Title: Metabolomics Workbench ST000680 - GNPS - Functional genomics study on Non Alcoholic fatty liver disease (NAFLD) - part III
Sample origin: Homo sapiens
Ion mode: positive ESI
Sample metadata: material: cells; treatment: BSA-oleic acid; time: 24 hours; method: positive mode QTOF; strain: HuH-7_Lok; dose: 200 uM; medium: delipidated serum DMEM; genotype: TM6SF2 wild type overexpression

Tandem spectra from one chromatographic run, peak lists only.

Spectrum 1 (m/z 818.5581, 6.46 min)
818.5704 100
677.5408 19
760.5739 10
184.0718 6
635.5024 5
735.5593 5
629.5424 5
633.5715 4
759.4957 4
676.5406 3
649.5114 3
735.5858 3
631.5472 2
675.5444 1
731.6180 1
784.5775 1
185.0762 1
759.5984 1
734.5760 1
632.5428 1
623.4925 1
186.0814 1
801.5934 1
675.5129 1
796.5958 1
630.5479 1
577.5204 1
717.5151 1

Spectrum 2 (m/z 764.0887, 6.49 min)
623.5014 100
734.5646 97
579.5327 74
721.4706 43
184.0710 31
578.5340 22
496.3087 13
185.0803 9
623.4741 9
579.5064 8
164.0123 6
625.5496 6
478.3223 5
734.6087 5
186.0687 3
186.0831 3
109.1002 1

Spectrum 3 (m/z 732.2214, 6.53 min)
184.0729 100
185.0761 7
125.0000 3
714.6005 2

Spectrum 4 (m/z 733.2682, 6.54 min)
184.0725 100
185.0759 18
186.0759 4

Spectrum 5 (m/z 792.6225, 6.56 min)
651.5326 100
734.5660 37
184.0730 10
607.5554 8
365.3051 2
606.5518 2
784.5860 2

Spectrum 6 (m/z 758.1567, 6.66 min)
184.0724 100
616.5200 6
617.5312 4
185.0768 3

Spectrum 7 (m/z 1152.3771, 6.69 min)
760.5780 100
782.5630 67
761.5759 50
784.5735 26
783.5622 24
1152.3798 24
184.0719 16
749.6133 13
762.5858 12
810.6038 11
761.6094 9
748.5577 6
786.5891 5
734.5644 5
749.5724 4
748.5812 4
735.5856 4
783.5339 3
784.5360 3
748.6179 3
734.5391 3
783.5977 3
809.5834 1

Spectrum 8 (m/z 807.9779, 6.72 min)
787.6005 100
786.6006 76
184.0737 44
788.6027 43
749.5107 5
185.0756 5
749.4862 4
603.5366 2
789.5898 2
625.4950 1
625.5165 1

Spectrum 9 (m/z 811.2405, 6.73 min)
184.0732 100
185.0761 16
809.0112 5
125.0002 3

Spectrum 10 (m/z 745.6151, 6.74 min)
604.5256 100
745.6116 52
602.5209 19
184.0733 17
603.5231 16
314.2779 6
313.2733 4
315.2769 4
316.2849 2

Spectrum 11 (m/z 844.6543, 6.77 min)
786.5966 100
844.6498 20
184.0737 11
761.5880 2

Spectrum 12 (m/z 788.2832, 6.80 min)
184.0726 100
185.0756 40
186.0771 15
786.0842 7
124.9997 5
86.0977 2
603.5319 2

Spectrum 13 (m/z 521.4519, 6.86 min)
521.4581 100
265.2697 39
264.2674 26
503.4995 8
282.2827 4
283.2788 4
491.4969 3
252.2708 3
253.2713 3
237.2377 2
236.2369 1
519.8580 1
257.2644 1
109.1013 1
83.0880 1
183.1685 1
256.2641 1
247.2374 1
211.2034 1
135.1224 1
81.0722 1

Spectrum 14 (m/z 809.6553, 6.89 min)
809.6487 100
184.0728 25
626.5201 3
750.5107 2
786.6013 1
807.0778 1
791.6580 1

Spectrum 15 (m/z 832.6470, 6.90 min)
774.5983 100
832.6505 25
184.0739 10
604.5361 8
745.5536 5
649.5145 3
773.5116 2
603.5417 2
745.6048 2
744.5563 2

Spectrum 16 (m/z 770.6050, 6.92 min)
629.5402 100
628.5385 20
627.5342 13
341.3031 5
342.3092 5
340.2925 3
343.3120 3
339.2895 2

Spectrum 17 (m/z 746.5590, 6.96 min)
605.5391 100
746.5671 71
604.5363 20
603.5327 12
184.0729 9

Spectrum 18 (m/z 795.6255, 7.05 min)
654.5517 100
653.5499 11
365.3047 4
366.3090 4
368.3250 3
367.3209 3
184.0736 2

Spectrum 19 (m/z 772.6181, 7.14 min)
631.5535 100
630.5519 14
184.0724 13
629.5446 11

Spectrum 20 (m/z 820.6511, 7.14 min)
679.5634 100
762.5988 15
393.3353 7
184.0731 2

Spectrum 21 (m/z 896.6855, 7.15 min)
813.6141 100
838.6224 64
896.6791 26
184.0732 13
711.6162 13
812.6116 11
812.5681 4
810.9744 2
185.0743 2
812.6574 1
710.6027 1
709.6098 1

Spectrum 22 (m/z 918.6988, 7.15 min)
576.5669 100
900.6901 52
900.6550 31
733.6109 19
236.2348 15
558.5536 12
900.6235 9
789.6093 9
762.6130 8
594.5718 8
733.6456 7
738.6149 6
558.5319 6
264.2677 6
813.6294 4
790.6102 4
733.5746 4
901.6988 3
511.2457 2
224.2359 2
858.4968 2
603.5237 2
264.2546 2
594.5984 2
576.6122 2
546.5518 2
858.5766 1
264.2857 1

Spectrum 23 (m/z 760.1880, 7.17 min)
184.0735 100
619.5558 15
618.5546 11
185.0765 4
124.9990 3
742.6296 2

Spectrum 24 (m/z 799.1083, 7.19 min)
788.6172 100
790.6118 35
184.0732 34
791.6287 24
657.5633 21
792.6292 13
789.5967 11
789.6192 9
790.6481 8
789.6436 5
658.5721 5
125.0009 5
185.0804 4
751.5447 3
799.1058 3
605.5499 3
629.5735 2
524.3748 2
792.5972 2
656.5691 2
627.5194 2
506.3505 2
790.6665 1
791.6657 1

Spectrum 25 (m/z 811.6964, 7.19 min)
184.0734 100
752.5253 22
628.5333 12
788.6152 7
793.6545 4
606.5543 4
751.5192 3
627.5350 2

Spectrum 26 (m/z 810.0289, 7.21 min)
789.6169 100
788.6105 86
751.5191 55
184.0733 46
790.6172 40
627.5317 34
668.5726 13
605.5414 7
146.9808 4
669.5663 3
185.0739 3
605.5720 2
504.3399 2
667.5526 1
791.6573 1

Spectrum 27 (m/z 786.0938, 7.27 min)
184.0733 100
644.5681 4
125.0000 3
767.6392 3
185.0766 2
645.5746 1
86.0979 1

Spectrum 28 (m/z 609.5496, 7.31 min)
574.4898 100
340.2923 37
312.2610 35
311.2573 34
339.2889 29
338.2772 25
592.4957 24
337.2732 20
285.2411 15
286.2447 13
310.2444 7
309.2422 7
314.2764 5
313.2730 5
364.2917 3
573.4856 2
363.2896 2
264.2408 2
263.2368 2
246.2268 2
336.2610 2
290.2556 2
245.2253 1
289.2501 1
335.2570 1
366.3087 1
237.2224 1
121.1013 1

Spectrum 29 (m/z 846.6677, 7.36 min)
788.6131 100
705.5784 24
846.6573 20
184.0726 11

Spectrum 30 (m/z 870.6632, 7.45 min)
812.6118 100
685.6111 54
810.5323 15
184.0725 9
767.4797 4
810.5907 2
591.4791 2
787.5986 2
590.4925 2
397.3770 1
397.3563 1
684.6055 1

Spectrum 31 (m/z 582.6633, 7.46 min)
313.2734 100
547.4706 58
311.2571 21
309.2409 19
339.2932 8
549.4902 4
519.4734 4
283.2260 3
564.5607 3
235.2029 2
565.4877 2
59.0629 2
285.2443 2
337.2774 2
257.2487 1
217.1954 1
519.4397 1
95.0839 1
252.2805 1
165.0925 1
326.3129 1
237.2172 1

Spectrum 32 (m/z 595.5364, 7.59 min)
577.5063 100
340.2917 44
341.2939 34
339.2884 24
312.2601 16
313.2669 8
311.2531 5
503.4604 3
315.2771 3
314.2841 3
575.6917 3
264.2611 2
238.2289 2
314.2672 2
266.2594 2
575.5001 2
576.5217 2
311.2715 1
135.1187 1
577.5626 1
177.1701 1
248.2468 1
96.0881 1
136.1245 1

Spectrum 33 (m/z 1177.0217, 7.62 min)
610.5391 100
584.5217 42
575.5002 41
339.2877 24
1177.0250 21
313.2756 17
549.4818 13
311.2527 10
549.5019 7
593.5257 6
593.4970 6
514.5219 4
311.2687 3
337.2722 2
622.5450 2
512.4926 2
608.5844 2
596.5105 2
567.4824 2
567.5136 2
285.2382 1

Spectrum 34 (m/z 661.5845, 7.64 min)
340.2921 100
339.2885 97
644.5303 93
626.5175 68
362.2751 26
361.2732 21
338.2767 19
337.2733 19
288.2397 18
287.2366 16
269.2244 10
270.2286 10
203.1790 8
364.2909 6
363.2885 5
204.1805 5
121.1023 3
135.1172 2
189.1644 2
272.2445 2
271.2402 2
552.4822 2
265.2518 2
289.2526 2
147.1163 2
119.0860 2
659.4487 2
290.2534 2

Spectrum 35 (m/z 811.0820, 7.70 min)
751.5757 100
627.5836 65
184.0729 58
648.6273 44
630.6146 31
669.5751 21
670.5816 11
751.5023 11
627.5276 9
628.5854 8
649.6311 8
752.5811 6
752.5593 5
264.2686 5
809.0306 5
146.9819 4
750.5647 4
626.5665 4
750.5859 3
626.6029 3
125.0000 3
629.5982 3
628.5322 3
752.5287 2

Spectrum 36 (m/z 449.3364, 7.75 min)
59.0632 100
420.3126 7

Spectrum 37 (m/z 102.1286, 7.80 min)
102.1288 100
60.0478 85
60.0842 28
58.0671 4
84.0840 2
74.0972 2
61.0678 1

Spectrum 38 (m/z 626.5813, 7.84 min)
591.5240 100
340.2917 24
341.2936 18
339.2879 14
327.2802 13
326.2765 12
609.5291 7
325.2732 6
313.2726 3
590.5173 3
314.2786 3
328.2913 3
352.2888 3
315.2793 3
353.2979 2
329.2909 2
589.5196 2
381.3047 2
355.3132 2
312.2627 2
354.3091 1
549.4759 1
252.2409 1
367.3080 1
338.2821 1
351.2867 1
551.5035 1
300.2647 1

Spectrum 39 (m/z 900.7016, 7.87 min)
842.6596 100
900.7094 41
184.0736 8
813.7004 2
715.6600 2
601.5065 2
759.6246 1
817.6967 1
815.6833 1
577.5057 1
815.7360 1
603.5405 1

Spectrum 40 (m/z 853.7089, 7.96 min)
853.7023 100
184.0730 16
712.6193 11
794.6060 5
711.6236 2
670.6287 2
710.6170 1
835.6941 1
835.7392 1
425.3929 1
710.6488 1

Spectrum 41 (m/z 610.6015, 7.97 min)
575.4998 100
339.2863 53
311.2583 27
313.2735 21
341.3071 15
577.5089 7
337.2687 7
610.6077 6
593.5306 4
309.2416 4
326.3047 3
354.3303 3
592.5778 3
593.5051 3
237.2192 2
355.0600 2
592.6127 2
121.1026 2
265.2514 2
357.2970 1
245.2244 1

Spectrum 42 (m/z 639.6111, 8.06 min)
604.5347 100
339.2879 72
340.2917 71
622.5452 20
606.5175 19
266.2562 15
603.5333 14
265.2524 8
313.2737 8
314.2773 7
606.1494 6
366.3087 6
365.3050 4
605.9543 4
247.2420 4
605.5656 4
248.2456 3
602.6117 3
135.1172 3
121.1017 2
368.3228 2
149.1326 2
606.3376 2
637.5348 2
338.2142 2
95.0862 2
367.3213 1
109.1015 1

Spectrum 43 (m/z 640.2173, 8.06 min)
605.5406 100
340.2931 93
604.5370 76
339.2896 69
341.2963 35
623.5520 10
622.5478 8
603.5330 4
266.2557 3
314.2769 3
265.2521 3
366.3091 2
313.2724 2
365.3040 1
135.1163 1
248.2454 1
121.1016 1
247.2405 1
367.3148 1

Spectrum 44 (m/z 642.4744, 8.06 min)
607.5462 100
341.2962 36
342.2990 29
340.2918 23
606.5443 14
605.5403 12
343.3008 11
625.5566 10
339.2890 6
314.2806 1
316.2800 1
640.5360 1
266.2575 1
624.5551 1
367.3132 1
267.2589 1
604.5339 1

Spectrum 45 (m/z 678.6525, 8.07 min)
661.5663 100
643.5513 86
340.2924 57
378.3090 42
379.3087 39
339.2927 32
341.2943 27
381.2966 21
377.3014 17
304.2690 14
660.6591 13
59.0623 12
601.5186 11
407.3148 9
392.3207 8
286.2650 7
305.2817 6
353.2725 6
303.2676 5
642.5485 5
184.0749 4
326.2720 4
286.2538 4
285.2592 4
287.2675 4
643.5000 4
133.0861 4
642.6402 4

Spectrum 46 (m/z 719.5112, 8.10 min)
659.4875 100
321.2089 62
377.2346 11
578.5273 9
347.2254 6
395.2394 5
604.5351 5
599.4642 5
628.5954 5
184.0706 3
403.2415 2
603.4484 2
349.2329 2

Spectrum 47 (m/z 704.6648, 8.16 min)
704.6632 100
184.0721 13
59.0627 9
628.5958 5
563.5039 3
687.5840 2
185.0750 2
405.3186 1
218.1974 1
687.5588 1

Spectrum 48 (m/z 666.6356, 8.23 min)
631.5543 100
649.5659 14
340.2922 12
366.3076 8
341.2963 8
339.2879 7
367.3115 7
648.6243 6
365.3031 5
630.5503 4
314.2757 3
629.5425 3
392.3214 2
393.3245 2
313.2727 2
315.2797 2
342.3095 1
364.2927 1

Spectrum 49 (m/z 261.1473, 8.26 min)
98.9769 100
158.9991 53
141.0039 47
99.9784 45
160.0371 33
226.1783 24
159.0334 13
141.0375 12

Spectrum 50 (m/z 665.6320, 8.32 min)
630.5506 100
341.3040 75
342.3081 75
648.5617 39
364.2918 22
363.2879 18
289.2511 15
290.2549 13
340.2903 8
339.2876 8
271.2410 8
272.2443 8
366.3050 7
365.3055 6
313.2717 4
205.1948 4
314.2763 3
392.3224 3
206.1967 3
629.5486 2
391.3194 2
121.1012 1
135.1167 1
368.3243 1
173.1312 1
609.3945 1
285.2773 1
191.1789 1

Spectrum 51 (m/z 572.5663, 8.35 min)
572.5701 100
313.2731 35
537.5239 33
250.2539 29
555.5311 21
355.2819 3
252.2661 2
266.2910 2
537.4785 1
299.2606 1
113.1296 1
57.0424 1
340.3654 1
